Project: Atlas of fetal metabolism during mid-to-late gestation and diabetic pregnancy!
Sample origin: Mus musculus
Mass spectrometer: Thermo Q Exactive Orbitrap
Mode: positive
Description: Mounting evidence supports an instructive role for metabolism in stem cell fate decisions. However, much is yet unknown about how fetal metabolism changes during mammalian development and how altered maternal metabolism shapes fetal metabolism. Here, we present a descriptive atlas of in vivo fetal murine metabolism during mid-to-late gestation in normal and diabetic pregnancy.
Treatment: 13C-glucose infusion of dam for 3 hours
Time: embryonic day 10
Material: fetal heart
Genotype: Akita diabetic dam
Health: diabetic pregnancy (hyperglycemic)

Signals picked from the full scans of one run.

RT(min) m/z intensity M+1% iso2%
6.55 276.1446 1.9e4 - -
6.55 128.0460 1.6e4 - -
6.55 134.1180 1.6e4 - -
6.60 221.0190 6.4e4 - -
6.60 157.0865 5.8e4 - -
6.60 342.2029 4.0e4 - -
6.60 197.0790 3.9e4 - -
6.60 224.0921 2.9e4 - -
6.60 266.1240 2.9e4 - -
6.60 219.1233 2.1e4 - -
6.60 201.1127 1.9e4 - -
6.66 315.1590 1.9e5 11 -
6.66 192.1236 1.8e5 8 -
6.66 269.0402 1.4e5 - -
6.66 175.0972 8.0e4 - -
6.66 149.1288 3.9e4 - -
6.66 248.0615 3.9e4 - -
6.66 302.1004 3.2e4 - -
6.66 232.0608 2.9e4 - -
6.66 344.0915 2.7e4 - -
6.66 480.1289 2.5e4 - -
6.66 291.0222 2.4e4 - -
6.66 230.1222 2.0e4 - -
6.66 118.0530 2.0e4 - -
6.66 279.1192 1.9e4 - -
6.71 286.1152 1.9e5 13 -
6.71 225.0740 6.9e4 - -
6.71 204.0987 6.5e4 - -
6.71 352.1022 5.8e4 - -
6.71 262.1292 5.8e4 - -
6.71 210.0768 5.4e4 - -
6.71 329.0419 4.5e4 - -
6.71 89.0353 3.0e4 - -
6.71 100.0764 2.7e4 - -
6.71 235.0932 2.5e4 - -
6.71 104.0430 2.5e4 - -
6.71 224.1861 2.4e4 - -
6.71 810.1345 2.3e4 - -
6.71 183.1497 2.1e4 - -
6.71 277.0145 1.9e4 - -
